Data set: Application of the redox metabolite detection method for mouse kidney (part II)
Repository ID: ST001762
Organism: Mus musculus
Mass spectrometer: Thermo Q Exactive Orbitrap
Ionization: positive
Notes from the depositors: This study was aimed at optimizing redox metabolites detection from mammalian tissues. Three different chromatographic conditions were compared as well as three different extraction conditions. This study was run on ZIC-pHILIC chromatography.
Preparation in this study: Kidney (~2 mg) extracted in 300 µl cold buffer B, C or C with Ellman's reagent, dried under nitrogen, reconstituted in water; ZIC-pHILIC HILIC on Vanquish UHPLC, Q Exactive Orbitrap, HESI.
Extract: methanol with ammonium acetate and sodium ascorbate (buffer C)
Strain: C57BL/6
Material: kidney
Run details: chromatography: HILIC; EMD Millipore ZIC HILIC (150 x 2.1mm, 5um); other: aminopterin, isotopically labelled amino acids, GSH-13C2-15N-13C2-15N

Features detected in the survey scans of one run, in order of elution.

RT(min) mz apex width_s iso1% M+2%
5.11 137.088 3.1e5 10 - -
5.11 436.342 2.7e5 188 - -
5.11 291.064 1.1e5 25 - -
5.11 254.124 1.1e5 21 - -
5.11 172.170 1.1e5 50 - -
5.11 229.118 1.0e5 32 - -
5.11 208.044 1.0e5 47 - -
5.11 350.995 1.0e5 38 - -
5.11 342.104 9.8e4 16 - -
5.11 145.985 8.5e4 105 - -
5.11 213.160 8.4e4 46 - -
5.11 144.065 8.3e4 65 - -
5.11 177.091 7.8e4 47 - -
5.11 114.055 7.3e4 29 - -
5.11 229.199 5.8e4 34 - -
5.14 231.097 2.5e5 24 - -
5.14 303.191 9.4e4 41 - -
5.14 135.080 7.0e4 107 - -
5.14 278.268 6.4e4 6 - -
5.16 104.071 5.8e5 154 - -
5.16 137.038 4.9e5 12 - -
5.16 137.002 4.0e5 12 - -
5.16 139.098 3.8e5 21 - -
5.16 137.033 2.8e5 7 - -
5.16 137.058 2.4e5 18 - -
5.16 429.133 2.3e5 29 - -
5.16 279.101 2.3e5 172 - -
5.16 130.122 1.7e5 21 - -
5.16 286.084 1.2e5 15 - -
5.16 246.110 1.0e5 16 - -
5.16 149.117 1.0e5 145 - -
5.16 172.097 9.9e4 30 - -
5.16 129.066 8.9e4 31 - -
5.16 178.131 8.8e4 128 - -
5.16 341.102 8.4e4 16 - -
5.16 86.990 6.5e4 12 - -
5.16 327.078 5.6e4 21 - -
5.19 240.109 6.3e5 31 - -
5.19 137.054 4.2e5 15 - -
5.19 137.004 4.0e5 24 - -
5.19 146.027 3.6e5 43 - -
5.19 137.056 2.8e5 13 - -
5.19 137.037 2.5e5 12 - -
5.19 286.075 2.3e5 22 - -
5.19 349.000 2.2e5 28 - -
5.19 239.994 1.7e5 16 - -
5.19 251.000 1.0e5 145 - -
5.19 169.122 9.3e4 58 - -
5.19 547.064 9.1e4 12 - -
5.19 611.184 9.0e4 34 - -
5.19 273.119 7.4e4 19 - -
5.19 272.100 7.1e4 21 - -
5.19 232.169 7.0e4 34 - -
5.19 212.164 6.4e4 28 - -
5.19 309.226 5.9e4 9 - -
5.21 201.052 5.6e5 34 - -
5.21 183.101 3.0e5 21 - -
5.21 388.092 2.0e5 19 - -
5.21 160.060 1.7e5 32 - -
5.21 311.991 1.4e5 43 - -
5.21 143.154 1.4e5 53 - -
5.21 154.072 1.0e5 10 - -
5.21 312.167 1.0e5 28 - -
5.21 569.045 9.5e4 25 - -
5.21 297.072 9.2e4 21 - -
5.21 330.059 8.5e4 28 - -
5.21 294.227 8.3e4 142 - -
5.21 110.035 8.1e4 21 - -
5.21 205.086 7.3e4 18 - -
5.21 151.087 7.2e4 21 - -
5.21 818.604 7.0e4 16 - -
5.21 274.081 6.9e4 13 - -
5.21 234.148 6.9e4 12 - -
5.21 136.038 6.9e4 13 - -
5.21 364.070 6.7e4 22 - -
5.24 362.086 6.5e5 37 - -
5.24 296.017 5.5e5 46 - -
5.24 149.064 4.2e5 34 15 -
5.24 119.035 3.8e5 16 - -
5.24 252.159 1.7e5 18 - -
5.24 253.118 1.3e5 43 - -
5.24 234.043 1.1e5 40 - -
5.24 151.012 7.1e4 19 - -
5.24 317.048 7.0e4 15 - -
5.24 112.051 6.2e4 16 - -
5.24 178.986 6.1e4 15 - -
5.26 164.037 4.7e5 30 - -
5.26 193.143 1.3e5 56 - -
5.26 169.097 1.2e5 19 - -
5.26 371.315 1.0e5 71 - -
5.26 121.028 9.5e4 38 - -
5.26 127.016 9.3e4 27 - -
5.26 169.134 8.3e4 40 - -
5.26 449.367 7.7e4 40 - -
5.26 116.107 7.6e4 49 - -
5.26 180.102 7.3e4 18 - -
5.26 364.136 7.3e4 28 - -
5.26 180.159 7.2e4 33 - -
5.26 136.827 6.3e4 7 - -
5.26 123.117 6.0e4 31 - -
